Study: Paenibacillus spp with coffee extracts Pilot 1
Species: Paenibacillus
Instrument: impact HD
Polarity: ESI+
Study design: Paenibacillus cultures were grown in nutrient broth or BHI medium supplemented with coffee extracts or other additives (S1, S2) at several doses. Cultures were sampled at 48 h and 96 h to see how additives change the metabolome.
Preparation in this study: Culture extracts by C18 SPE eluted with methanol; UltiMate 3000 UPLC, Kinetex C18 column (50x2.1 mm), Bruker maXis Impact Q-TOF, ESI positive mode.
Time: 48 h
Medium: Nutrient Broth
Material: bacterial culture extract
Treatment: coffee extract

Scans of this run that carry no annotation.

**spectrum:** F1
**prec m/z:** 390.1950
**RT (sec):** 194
mass/charge, Relative intensity
70.0322, 4
84.0134, 8
84.0499, 5
86.0654, 20
103.0259, 3
110.0430, 6
116.0441, 2
120.0545, 100
121.0576, 11
129.0766, 6
130.0389, 3
132.0776, 6
136.0507, 3
152.0477, 3
156.0547, 3
157.0854, 2
166.0650, 7
183.1292, 2
186.0721, 7
187.0776, 2
197.1105, 7
204.0840, 7
211.1266, 2
231.0969, 20
232.0993, 4
233.1506, 3
279.1582, 3
388.1665, 2

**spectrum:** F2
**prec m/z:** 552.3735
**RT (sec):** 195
mass/charge, Relative intensity
70.0315, 25
84.0494, 7
86.0655, 32
98.0311, 8
110.0437, 12
116.0439, 7
120.0541, 21
126.0291, 14
129.0771, 13
136.0513, 10
155.0591, 10
156.0564, 7
183.1292, 81
184.1333, 9
195.0938, 12
197.1100, 7
199.1620, 7
211.1264, 71
212.1296, 13
229.1383, 39
245.1705, 13
308.1866, 18
326.1970, 30
327.2020, 6
342.2295, 31
343.2315, 12
439.2862, 100
440.2888, 29

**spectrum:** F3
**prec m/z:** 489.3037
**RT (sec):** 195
mass/charge, Relative intensity
70.0320, 27
86.0656, 24
110.0442, 4
120.0546, 61
121.0579, 7
126.0291, 3
129.0770, 5
132.0550, 3
132.0776, 3
159.0693, 3
183.1293, 100
184.1333, 15
197.1097, 3
201.1204, 3
211.1267, 40
212.1300, 7
217.1163, 44
218.1194, 8
229.1388, 6
233.1492, 3
245.1131, 36
245.1712, 16
246.1164, 8
246.1742, 3
342.2293, 22
343.2310, 6
358.2038, 5
489.3039, 7

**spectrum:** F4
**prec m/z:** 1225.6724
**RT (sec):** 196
mass/charge, Relative intensity
70.0319, 2
136.0513, 2
183.1294, 2
217.1170, 7
244.1149, 2
244.1516, 7
245.1138, 2
252.1199, 2
263.1256, 2
337.2145, 14
338.2176, 2
360.1833, 2
365.2105, 19
366.2155, 4
399.1962, 3
454.2978, 4
471.2210, 4
581.3453, 2
590.2978, 3
608.3770, 24
609.3794, 8
610.3481, 1
618.2932, 4
619.2938, 1
772.3755, 1
852.5046, 4
853.5025, 2
1225.6702, 100

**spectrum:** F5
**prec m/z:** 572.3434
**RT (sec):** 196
mass/charge, Relative intensity
70.0319, 23
86.0656, 12
110.0440, 11
120.0543, 22
126.0292, 10
129.0771, 9
136.0510, 7
155.0599, 6
169.1127, 21
183.0927, 6
183.1290, 21
195.0934, 9
197.1094, 18
201.1047, 6
211.1262, 17
216.1059, 18
217.1157, 21
229.1383, 13
245.1131, 16
263.1253, 100
264.1287, 18
279.1580, 10
360.1830, 71
361.1862, 15
376.2154, 15
459.2186, 6
473.2721, 35
474.2751, 15

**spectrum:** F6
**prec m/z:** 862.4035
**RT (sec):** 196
mass/charge, Relative intensity
70.0316, 13
86.0653, 8
120.0546, 10
129.0771, 8
166.0650, 14
169.1125, 36
183.1292, 6
197.1098, 22
211.1269, 7
229.1389, 11
244.1154, 7
245.1123, 7
263.1253, 100
264.1283, 17
298.1651, 9
326.1602, 68
327.1641, 14
372.1479, 43
373.1515, 11
374.1609, 8
443.2238, 26
471.2207, 27
588.3019, 14
600.2653, 11
858.5182, 15
859.4724, 7
859.5194, 11
860.4393, 8

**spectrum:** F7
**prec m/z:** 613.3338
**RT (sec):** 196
mass/charge, Relative intensity
70.0325, 22
84.0497, 18
86.0659, 42
110.0432, 23
120.0547, 48
129.0769, 90
136.0509, 100
155.0590, 26
169.1122, 17
183.1298, 57
197.1116, 20
211.1274, 50
217.1162, 66
229.1383, 39
244.1147, 27
244.1504, 56
245.1133, 34
302.1390, 54
337.2139, 50
339.1925, 31
365.2103, 28
399.2534, 20
486.2684, 27
608.3779, 64
609.3776, 26
610.2886, 23
611.2620, 24
611.3486, 25

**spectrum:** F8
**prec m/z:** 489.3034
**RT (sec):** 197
mass/charge, Relative intensity
70.0316, 24
84.0493, 3
86.0655, 23
103.0254, 3
110.0436, 4
120.0544, 58
121.0577, 6
126.0301, 3
129.0770, 4
159.0693, 4
170.0385, 3
183.1293, 100
184.1324, 16
197.1102, 3
211.1265, 40
212.1292, 8
217.1168, 44
218.1196, 7
229.1388, 6
245.1135, 33
245.1710, 15
246.1165, 8
246.1739, 3
342.2291, 21
343.2327, 6
358.2030, 5
376.2166, 4
489.3031, 6

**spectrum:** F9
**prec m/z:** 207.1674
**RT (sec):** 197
mass/charge, Relative intensity
94.0350, 4
95.0195, 5
107.0320, 6
108.0400, 3
109.0471, 3
120.0546, 1
121.0496, 5
122.0578, 73
123.0648, 12
124.0665, 1
132.0562, 1
134.0690, 3
135.0667, 15
136.0718, 2
137.0832, 2
149.0844, 24
150.0916, 22
151.0979, 2
163.0559, 1
163.1013, 7
164.1091, 15
165.1171, 100
166.1205, 5
177.1178, 13
178.1211, 2
191.1350, 2
192.1424, 10
207.1677, 37

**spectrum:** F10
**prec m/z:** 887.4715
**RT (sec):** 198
mass/charge, Relative intensity
120.0543, 5
136.0515, 5
155.0586, 7
183.1300, 12
211.1267, 10
217.1171, 4
229.1385, 5
233.1135, 8
245.1146, 6
252.1199, 8
261.1103, 11
268.1528, 5
326.1976, 6
337.2148, 40
338.2161, 7
365.2107, 50
366.2138, 9
408.1859, 6
480.2776, 57
481.2812, 14
505.2419, 5
512.2853, 6
562.2621, 5
627.3502, 11
744.4109, 6
772.4055, 13
773.4088, 7
887.4715, 100

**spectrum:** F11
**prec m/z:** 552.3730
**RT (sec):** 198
mass/charge, Relative intensity
70.0318, 8
86.0655, 6
98.0307, 2
120.0544, 1
126.0289, 2
183.1295, 36
184.1328, 5
211.1268, 49
212.1299, 7
229.1386, 100
230.1418, 16
231.1445, 1
255.1562, 1
306.2061, 4
308.1852, 1
324.2180, 9
325.2206, 2
326.1973, 3
342.2294, 5
343.2334, 1
421.2753, 2
439.2867, 3
440.2889, 1
552.3742, 8

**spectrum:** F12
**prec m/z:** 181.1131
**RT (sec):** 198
mass/charge, Relative intensity
72.0477, 10
83.0293, 26
93.0157, 5
95.0321, 7
97.0468, 4
98.9467, 9
106.0410, 5
109.0466, 7
111.0278, 100
111.0643, 6
112.0313, 7
121.0505, 7
123.0295, 15
123.0640, 6
125.0456, 21
135.0693, 7
137.0460, 52
138.0531, 7
147.0455, 6
151.0634, 20
152.0714, 16
153.0782, 7
153.1149, 6
162.0679, 4
163.0628, 4
165.0688, 7
166.0888, 10
181.1160, 8

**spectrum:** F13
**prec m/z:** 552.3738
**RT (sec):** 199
mass/charge, Relative intensity
70.0318, 12
86.0656, 7
98.0308, 2
126.0292, 3
155.1317, 1
183.1295, 41
184.1326, 5
211.1267, 50
212.1297, 8
229.1386, 100
230.1417, 15
231.1439, 1
255.1559, 1
306.2068, 4
324.2179, 9
325.2206, 2
342.2296, 5
343.2330, 1
421.2746, 2
439.2865, 3
440.2895, 1
552.3735, 7

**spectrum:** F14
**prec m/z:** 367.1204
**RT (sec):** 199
mass/charge, Relative intensity
70.0325, 2
84.0500, 2
86.0666, 1
89.0085, 3
107.0212, 2
110.0435, 2
117.0070, 8
118.0383, 1
120.0539, 2
129.0763, 1
130.0403, 1
132.0558, 1
135.0193, 21
136.0225, 2
136.0514, 1
144.0586, 2
145.0046, 20
146.0082, 2
146.0366, 9
159.0700, 3
163.0171, 100
164.0201, 10
165.0222, 1
188.0512, 15
189.0540, 3

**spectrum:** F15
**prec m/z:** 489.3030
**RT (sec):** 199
mass/charge, Relative intensity
70.0318, 33
84.0498, 9
86.0655, 41
110.0431, 14
116.0435, 19
120.0541, 75
121.0574, 7
129.0767, 14
136.0513, 8
156.0549, 8
159.0708, 7
183.1295, 100
184.1334, 16
211.1269, 37
212.1283, 8
214.0897, 8
217.1166, 43
218.1191, 9
219.1327, 10
229.1376, 13
231.1002, 9
244.1154, 6
245.1133, 36
245.1710, 14
246.1157, 8
279.1580, 7
342.2281, 16
489.3020, 7

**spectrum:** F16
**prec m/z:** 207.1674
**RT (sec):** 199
mass/charge, Relative intensity
91.0241, 2
94.0350, 4
95.0257, 3
106.0369, 2
107.0325, 6
108.0404, 5
109.0471, 3
111.0169, 8
118.0378, 3
120.0476, 2
121.0506, 7
122.0576, 89
123.0635, 12
132.0540, 3
134.0715, 6
135.0672, 20
139.0131, 2
149.0501, 2
149.0842, 20
150.0916, 21
151.0996, 2
163.1020, 8
164.1094, 14
165.1172, 100
166.1211, 7
177.1179, 11
192.1432, 10
207.1679, 36

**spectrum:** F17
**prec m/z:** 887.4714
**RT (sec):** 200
mass/charge, Relative intensity
120.0539, 10
136.0511, 8
155.0590, 11
183.1294, 20
211.1264, 20
217.1165, 11
229.1385, 31
233.1133, 10
244.1133, 8
245.1130, 13
252.1195, 11
261.1106, 15
326.1977, 9
337.2136, 45
338.2148, 8
344.1731, 8
360.1841, 8
365.2101, 55
366.2139, 11
383.2217, 28
480.2782, 66
481.2805, 17
552.3737, 26
553.3767, 10
627.3505, 17
744.4086, 7
772.4064, 16
887.4706, 100

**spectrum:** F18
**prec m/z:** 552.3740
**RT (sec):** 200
mass/charge, Relative intensity
70.0318, 13
86.0657, 7
98.0309, 2
126.0293, 3
155.1320, 1
183.1295, 44
184.1326, 6
211.1267, 50
212.1297, 7
229.1387, 100
230.1418, 15
231.1439, 2
255.1561, 1
278.2102, 1
306.2062, 4
322.1657, 1
324.2179, 9
325.2208, 2
342.2294, 4
343.2325, 1
421.2748, 2
439.2863, 3
552.3734, 6

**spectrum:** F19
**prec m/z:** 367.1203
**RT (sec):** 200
mass/charge, Relative intensity
70.0322, 5
84.0503, 4
89.0082, 3
110.0426, 5
117.0069, 8
120.0536, 6
129.0769, 5
130.0402, 2
135.0192, 24
136.0229, 2
136.0523, 2
144.0570, 2
145.0048, 18
146.0077, 2
146.0368, 9
156.0542, 3
159.0689, 5
163.0172, 100
164.0212, 13
164.0472, 2
169.1125, 2
170.0386, 2
188.0510, 17
189.0532, 4
205.0769, 2
323.1237, 2
338.1978, 2
365.1740, 2

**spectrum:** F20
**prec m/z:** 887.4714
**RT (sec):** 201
mass/charge, Relative intensity
70.0317, 12
86.0653, 11
120.0546, 16
136.0522, 11
155.0588, 11
183.1294, 19
211.1266, 27
217.1171, 15
229.1383, 57
233.1122, 10
244.1132, 10
245.1127, 21
252.1201, 10
261.1085, 14
263.1243, 11
286.1634, 10
337.2135, 44
365.2096, 56
366.2143, 11
383.2210, 68
384.2234, 18
480.2787, 57
481.2802, 14
552.3736, 28
627.3493, 34
628.3526, 12
772.4030, 13
887.4689, 100

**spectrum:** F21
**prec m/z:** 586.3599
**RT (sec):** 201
mass/charge, Relative intensity
70.0316, 15
86.0655, 23
120.0544, 30
183.1295, 70
184.1323, 9
199.1618, 13
211.1264, 65
212.1299, 9
217.1166, 71
218.1197, 11
227.1584, 8
229.1385, 12
231.1542, 17
245.1135, 100
245.1710, 3
246.1167, 16
324.2183, 18
325.2207, 3
340.1919, 5
342.2291, 11
343.2327, 3
358.2038, 47
359.2068, 10
441.3015, 14
442.3058, 3
443.2962, 13
471.2924, 19
472.2953, 4

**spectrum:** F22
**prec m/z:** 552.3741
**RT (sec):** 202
mass/charge, Relative intensity
70.0318, 14
86.0655, 8
98.0311, 2
120.0550, 2
126.0291, 3
155.1321, 1
183.1295, 44
184.1327, 6
211.1266, 51
212.1296, 8
229.1386, 100
230.1416, 15
231.1442, 2
255.1557, 1
306.2066, 4
322.1647, 1
324.2177, 9
325.2207, 2
342.2293, 5
343.2317, 1
421.2747, 2
439.2863, 3
552.3743, 6

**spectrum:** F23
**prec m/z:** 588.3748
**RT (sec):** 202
mass/charge, Relative intensity
70.0318, 14
86.0656, 22
120.0546, 29
183.1295, 67
184.1329, 8
199.1623, 13
211.1268, 64
212.1301, 9
217.1167, 71
218.1201, 11
227.1591, 8
231.1547, 18
245.1136, 100
246.1169, 18
324.2181, 19
325.2210, 5
330.2073, 3
340.1931, 5
342.2284, 7
358.2037, 45
359.2074, 14
441.3020, 14
442.3045, 4
443.2968, 11
444.2993, 4
471.2922, 16
472.2970, 6
588.3741, 17

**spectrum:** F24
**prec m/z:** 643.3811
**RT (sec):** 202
mass/charge, Relative intensity
70.0316, 13
86.0653, 5
120.0542, 11
127.0611, 27
155.0591, 57
156.0611, 6
183.1294, 100
184.1330, 12
211.1268, 71
212.1295, 10
217.1166, 14
229.1387, 16
245.1134, 11
245.1709, 16
274.1421, 7
284.1271, 23
285.1298, 4
302.1382, 14
342.2293, 85
343.2323, 19
370.2031, 4
371.2003, 9
399.1970, 13
400.1980, 4
484.2878, 8
489.3047, 5
512.2841, 7
643.3813, 8

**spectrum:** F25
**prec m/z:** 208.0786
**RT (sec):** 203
mass/charge, Relative intensity
80.0180, 22
82.0336, 34
93.0278, 25
94.0353, 100
106.0382, 34
108.0159, 33
117.0313, 23
118.0379, 52
119.0456, 27
122.0333, 70
122.0583, 52
132.0568, 35
134.0362, 45
134.0717, 69
135.0678, 33
136.0753, 22
144.0564, 22
146.0358, 34
147.0439, 21
149.0834, 32
160.0534, 21
162.0333, 44
162.0699, 52
163.1007, 28
165.1177, 89
177.1173, 23
180.0810, 28
190.0661, 32

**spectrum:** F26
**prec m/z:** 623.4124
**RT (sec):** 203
mass/charge, Relative intensity
70.0319, 9
86.0653, 8
120.0548, 6
157.1111, 10
183.1293, 32
185.1089, 12
211.1268, 18
212.1312, 4
229.1387, 100
230.1421, 14
282.1684, 26
283.1700, 5
289.9294, 5
290.9155, 4
331.9430, 8
351.9522, 7
393.9633, 17
395.2595, 5
413.9712, 11
415.9674, 9
439.2863, 8
455.9828, 13
457.9764, 4
475.9905, 15
477.9855, 25
540.0042, 66
541.0068, 6
558.0148, 20

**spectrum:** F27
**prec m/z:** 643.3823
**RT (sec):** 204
mass/charge, Relative intensity
70.0319, 11
86.0655, 6
120.0547, 12
127.0611, 31
155.0591, 56
156.0613, 6
183.1295, 100
184.1329, 12
211.1267, 71
212.1301, 9
217.1163, 13
229.1384, 12
245.1133, 10
245.1710, 18
274.1418, 7
284.1263, 24
285.1307, 5
302.1388, 14
342.2292, 82
343.2324, 20
370.2034, 4
371.2004, 10
399.1955, 13
400.1986, 4
484.2884, 9
489.3038, 6
512.2820, 7
643.3809, 8

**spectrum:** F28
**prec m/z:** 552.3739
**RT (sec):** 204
mass/charge, Relative intensity
70.0317, 13
81.0029, 3
86.0656, 14
110.0428, 7
120.0540, 12
126.0302, 2
129.0779, 4
136.0506, 7
150.0681, 17
156.0541, 3
163.0169, 2
169.1131, 3
172.1128, 3
183.1294, 41
184.1332, 6
197.1123, 3
211.1267, 42
212.1302, 7
229.1383, 100
230.1415, 15
263.1252, 3
297.1483, 5
306.2059, 3
324.2166, 7
342.2276, 4
439.2851, 3
550.2385, 3
552.3730, 5

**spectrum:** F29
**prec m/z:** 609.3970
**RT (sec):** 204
mass/charge, Relative intensity
70.0316, 18
84.0513, 4
86.0656, 10
110.0438, 7
115.0590, 4
120.0548, 16
129.0775, 9
136.0512, 5
143.0942, 9
155.0605, 4
156.0550, 5
169.1118, 4
171.0937, 10
183.1293, 34
197.1095, 5
211.1260, 21
217.1169, 4
229.1385, 100
230.1408, 15
244.1161, 4
263.1259, 5
268.1521, 36
269.1533, 7
353.2454, 5
381.2376, 6
439.2867, 8
606.2908, 5
607.3018, 3

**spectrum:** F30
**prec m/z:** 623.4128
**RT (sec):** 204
mass/charge, Relative intensity
70.0315, 10
86.0655, 6
120.0551, 8
125.9662, 5
183.1293, 14
211.1261, 9
212.0862, 6
229.1385, 51
230.1420, 8
269.9235, 6
281.1360, 5
282.1685, 9
289.9324, 6
302.1390, 6
329.9490, 4
331.9441, 12
351.9507, 8
353.9471, 5
393.9639, 23
413.9714, 13
415.9676, 15
455.9838, 20
457.9779, 7
475.9898, 25
477.9852, 39
540.0046, 100
541.0063, 10
558.0159, 31

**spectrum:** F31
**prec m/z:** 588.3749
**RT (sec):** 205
mass/charge, Relative intensity
70.0316, 25
86.0656, 31
120.0545, 41
183.1294, 91
184.1326, 13
199.1620, 14
211.1267, 86
212.1287, 12
217.1164, 79
218.1196, 12
227.1584, 10
229.1383, 16
231.1538, 19
245.1134, 100
246.1168, 18
263.1252, 53
264.1273, 8
324.2173, 21
325.2204, 5
340.1922, 5
358.2035, 43
359.2066, 12
441.3017, 12
443.2960, 10
471.2931, 16
472.2952, 5
586.3577, 6
588.3733, 14

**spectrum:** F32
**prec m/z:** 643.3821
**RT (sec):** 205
mass/charge, Relative intensity
70.0318, 14
86.0656, 13
110.0433, 5
120.0543, 20
127.0610, 29
129.0763, 7
155.0590, 50
156.0568, 7
183.1290, 100
184.1325, 12
211.1266, 68
212.1292, 11
217.1164, 11
223.1286, 4
229.1378, 15
245.1133, 12
245.1710, 16
274.1410, 7
284.1269, 22
302.1382, 14
342.2295, 71
343.2323, 16
371.1989, 6
399.1942, 13
484.2892, 7
489.3041, 8
512.2838, 6
643.3801, 7

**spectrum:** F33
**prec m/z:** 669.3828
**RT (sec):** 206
mass/charge, Relative intensity
70.0314, 31
86.0660, 98
110.0440, 27
120.0547, 34
129.0770, 26
136.0509, 21
156.0552, 13
163.0177, 13
183.1288, 37
197.1097, 15
199.1620, 14
201.1058, 15
211.1264, 30
217.1158, 14
229.1384, 74
241.0677, 20
245.1133, 18
245.1691, 17
263.1243, 22
284.1123, 23
312.1081, 71
326.1593, 23
397.2015, 91
398.2038, 25
425.1966, 100
426.1996, 22
538.2857, 25
667.3340, 16

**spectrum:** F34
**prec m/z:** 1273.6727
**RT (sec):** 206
mass/charge, Relative intensity
136.0510, 3
183.1297, 4
211.1250, 3
217.1172, 8
229.1387, 3
244.1137, 2
244.1504, 7
245.0998, 3
247.1012, 3
337.2146, 17
338.2165, 3
360.1841, 3
365.2101, 24
366.2138, 4
399.1920, 5
454.3003, 5
519.2231, 3
581.3389, 3
608.3765, 31
609.3799, 10
638.3040, 2
666.2801, 3
751.3634, 3
829.4871, 2
852.5022, 5
1270.6642, 3
1271.6349, 2
1273.6708, 100

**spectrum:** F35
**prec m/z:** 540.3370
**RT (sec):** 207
mass/charge, Relative intensity
70.0322, 2
84.0492, 2
86.0657, 100
87.0690, 7
110.0436, 3
120.0545, 6
129.0765, 4
132.0769, 5
136.0506, 3
155.0590, 12
156.0568, 3
183.0568, 9
183.1295, 3
191.0503, 4
195.0950, 2
197.1093, 2
199.1618, 18
200.1664, 2
211.1277, 3
227.1594, 6
245.1710, 30
246.1752, 6
268.1523, 13
269.1535, 3
296.1482, 23
297.1522, 6
381.2415, 11
409.2379, 5

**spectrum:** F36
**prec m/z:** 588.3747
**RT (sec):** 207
mass/charge, Relative intensity
70.0319, 21
86.0654, 26
110.0443, 8
120.0544, 26
126.0301, 5
129.0770, 8
136.0501, 5
183.1299, 67
184.1315, 8
211.1269, 79
212.1295, 10
217.1165, 38
218.1200, 6
227.1576, 6
229.1385, 24
231.1534, 9
245.1134, 54
246.1151, 9
263.1253, 100
264.1288, 16
324.2198, 11
342.2285, 5
358.2038, 20
359.2073, 6
376.2134, 8
471.2897, 5
586.3583, 9
588.3712, 6

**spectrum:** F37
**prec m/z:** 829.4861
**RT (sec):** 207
mass/charge, Relative intensity
70.0318, 9
86.0656, 11
183.1301, 50
211.1267, 75
212.1308, 9
217.1170, 35
231.1547, 31
242.0979, 38
245.1128, 13
324.2181, 39
361.1790, 41
389.1748, 22
441.3020, 100
442.3047, 24
457.2415, 9
458.2357, 13
468.2187, 9
486.2332, 25
571.3228, 19
572.3269, 8
581.3074, 11
599.3182, 40
600.3243, 14
684.4108, 10
685.4252, 15
712.4050, 32
713.4091, 12
829.4849, 44

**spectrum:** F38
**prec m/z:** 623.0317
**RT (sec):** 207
mass/charge, Relative intensity
70.0319, 5
86.0663, 5
120.0539, 6
129.0772, 5
183.1299, 9
211.1262, 8
217.1148, 4
229.1386, 8
269.9249, 5
287.9352, 5
289.9304, 8
302.1385, 4
331.9424, 11
333.9402, 4
351.9523, 10
353.9471, 5
393.9638, 25
395.9605, 4
413.9703, 14
415.9672, 12
455.9830, 20
457.9783, 6
475.9902, 24
477.9858, 38
540.0039, 100
541.0062, 9
558.0164, 31
623.0321, 80

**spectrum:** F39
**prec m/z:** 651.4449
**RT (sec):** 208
mass/charge, Relative intensity
70.0319, 15
86.0658, 22
110.0432, 12
116.0439, 7
120.0545, 15
129.0774, 9
136.0511, 7
169.1125, 6
183.1292, 87
184.1331, 13
185.1450, 11
197.1105, 9
211.1266, 60
212.1290, 9
213.1423, 17
229.1386, 100
230.1418, 15
231.1491, 6
263.1233, 6
308.1493, 6
310.2018, 19
324.2168, 10
326.1978, 9
328.2118, 14
421.2388, 13
423.2908, 6
439.2852, 10
562.3184, 7

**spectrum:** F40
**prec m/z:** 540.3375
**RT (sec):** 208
mass/charge, Relative intensity
70.0312, 3
84.0133, 2
86.0656, 100
87.0694, 7
110.0432, 3
120.0545, 4
129.0764, 2
132.0773, 4
136.0506, 2
155.0592, 10
156.0599, 2
166.0666, 2
183.0569, 7
183.1297, 2
199.1620, 14
211.1270, 2
227.1599, 6
229.1389, 2
245.1706, 22
246.1744, 4
268.1514, 15
269.1548, 3
296.1491, 24
297.1512, 4
381.2418, 8
382.2463, 2
409.2374, 7
410.2403, 2

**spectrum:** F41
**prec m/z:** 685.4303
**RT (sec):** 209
mass/charge, Relative intensity
70.0318, 9
86.0658, 9
120.0545, 7
183.1297, 82
184.1329, 9
199.1625, 6
211.1268, 100
212.1299, 13
217.1166, 39
218.1198, 7
227.1593, 7
231.1541, 29
245.1138, 63
246.1167, 11
324.2180, 38
325.2216, 8
342.1722, 24
343.1756, 6
358.2037, 8
427.2657, 9
441.3022, 55
442.3046, 14
455.2611, 21
456.2635, 7
540.3532, 5
568.3474, 10
588.3745, 5
685.4297, 21

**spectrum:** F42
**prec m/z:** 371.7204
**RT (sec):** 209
mass/charge, Relative intensity
70.0316, 19
72.0476, 12
86.0656, 42
118.0602, 15
120.0543, 20
127.0611, 52
128.0648, 4
155.0593, 100
156.0618, 10
183.1290, 65
184.1327, 10
195.1308, 21
211.1262, 21
217.1171, 35
218.1204, 6
223.1272, 19
231.1540, 5
245.1124, 19
252.1209, 7
256.1305, 14
268.1515, 7
274.1415, 19
284.1270, 71
285.1291, 13
302.1384, 21
369.1740, 5
370.1711, 5
370.2046, 10

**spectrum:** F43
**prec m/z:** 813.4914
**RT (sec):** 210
mass/charge, Relative intensity
70.0318, 15
120.0538, 11
183.1293, 61
211.1267, 95
212.1297, 13
217.1169, 43
226.1023, 52
229.1384, 11
231.1542, 25
245.1142, 18
324.2181, 48
345.1842, 48
346.1875, 11
373.1790, 20
441.2435, 14
441.3022, 100
442.2441, 15
442.3056, 30
455.2627, 11
470.2365, 26
555.3293, 19
583.3248, 43
584.3260, 14
668.4163, 12
685.4308, 13
696.4094, 31
697.4108, 14
813.4896, 51

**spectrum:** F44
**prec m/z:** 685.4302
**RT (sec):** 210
mass/charge, Relative intensity
70.0319, 16
86.0657, 15
120.0550, 16
169.1117, 8
183.1296, 85
184.1326, 9
211.1271, 100
212.1305, 11
217.1171, 49
218.1204, 9
227.1569, 9
229.1384, 51
231.1549, 27
245.1140, 70
246.1173, 13
263.1255, 16
324.2180, 37
325.2222, 8
342.1729, 29
343.1785, 8
358.2049, 9
360.1824, 23
427.2688, 10
441.3022, 43
442.3053, 14
455.2616, 21
568.3507, 9
685.4279, 19

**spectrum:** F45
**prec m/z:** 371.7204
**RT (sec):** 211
mass/charge, Relative intensity
70.0318, 29
72.0478, 19
84.0495, 9
86.0656, 61
110.0436, 10
118.0601, 16
120.0538, 31
127.0611, 55
129.0774, 11
155.0587, 100
183.1294, 67
184.1340, 10
195.1309, 25
211.1271, 20
217.1167, 38
223.1269, 14
229.1362, 10
245.1132, 14
256.1305, 18
274.1402, 16
284.1264, 65
285.1287, 13
302.1398, 23
326.1281, 9
369.1503, 9
370.1188, 10
370.1585, 15
370.2028, 14

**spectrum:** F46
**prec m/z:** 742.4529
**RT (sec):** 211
mass/charge, Relative intensity
70.0319, 8
86.0653, 9
120.0546, 10
127.0611, 19
155.0591, 49
183.1294, 84
184.1331, 10
211.1269, 100
212.1295, 11
217.1167, 13
229.1384, 8
231.1546, 28
245.1135, 15
274.1419, 10
284.1270, 26
302.1385, 21
324.2185, 38
370.2050, 12
371.2007, 15
399.1959, 25
441.3020, 71
442.3055, 19
484.2890, 23
512.2833, 24
597.3752, 12
625.3704, 23
626.3741, 10
742.4513, 24

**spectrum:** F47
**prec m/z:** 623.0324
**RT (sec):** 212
mass/charge, Relative intensity
86.0651, 5
120.0545, 7
125.9652, 4
129.0763, 4
183.1295, 4
269.9241, 5
287.9367, 4
289.9307, 9
290.9136, 4
291.9259, 5
311.9368, 4
329.9475, 4
331.9442, 14
351.9530, 8
353.9462, 4
373.9552, 4
393.9631, 23
395.9579, 5
413.9711, 16
415.9654, 11
455.9826, 23
457.9780, 6
475.9906, 23
477.9857, 40
540.0038, 100
541.0068, 8
558.0151, 30
623.0319, 85

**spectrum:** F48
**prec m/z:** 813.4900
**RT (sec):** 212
mass/charge, Relative intensity
70.0306, 24
86.0657, 33
120.0537, 37
129.0773, 24
136.0514, 33
183.1300, 97
197.1084, 26
199.0889, 22
211.1267, 100
217.1155, 33
226.1030, 31
229.1400, 76
231.1553, 27
263.1256, 39
324.2188, 50
326.1978, 23
329.1637, 21
345.1826, 29
360.1851, 33
374.1627, 27
441.3021, 76
491.2784, 22
583.3208, 24
584.3078, 29
810.3418, 21
810.4092, 28
811.3809, 24
813.4916, 45

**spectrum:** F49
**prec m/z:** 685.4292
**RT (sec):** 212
mass/charge, Relative intensity
70.0316, 40
86.0653, 47
110.0429, 18
120.0542, 36
129.0771, 25
136.0515, 18
169.1127, 24
183.1299, 100
197.1104, 18
211.1268, 99
217.1172, 49
229.1383, 61
231.1520, 26
245.1146, 74
263.1259, 55
314.1749, 20
324.2178, 36
326.1261, 24
329.1652, 35
342.1721, 30
360.1825, 74
361.1841, 20
441.3000, 39
455.2618, 19
473.2732, 54
474.2753, 22
683.3373, 17
685.4288, 34

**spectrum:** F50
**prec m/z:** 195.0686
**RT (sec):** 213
mass/charge, Relative intensity
69.0109, 1
70.0313, 2
81.0125, 1
83.0285, 8
95.0297, 1
97.0464, 1
98.0309, 2
109.0119, 4
110.0438, 25
111.0275, 1
111.0638, 3
123.0168, 14
123.0647, 2
124.0864, 1
125.0450, 1
137.0442, 1
138.0419, 100
139.0442, 4
139.0632, 2
151.0643, 11
152.0681, 1
153.0802, 1
154.0482, 2
165.0818, 2
166.0882, 6
167.0970, 1
195.0686, 28

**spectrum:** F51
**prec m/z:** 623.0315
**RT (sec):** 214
mass/charge, Relative intensity
120.0548, 4
125.9662, 4
269.9220, 4
287.9341, 5
289.9309, 6
290.9153, 5
291.9266, 4
311.9370, 5
329.1637, 5
331.9437, 14
351.9494, 9
352.9355, 4
353.9443, 5
373.9548, 4
393.9636, 23
395.9587, 4
413.9704, 15
415.9675, 14
455.9828, 22
457.9772, 8
475.9894, 23
477.9854, 38
478.9797, 4
540.0044, 100
541.0061, 9
558.0145, 31
623.0323, 84
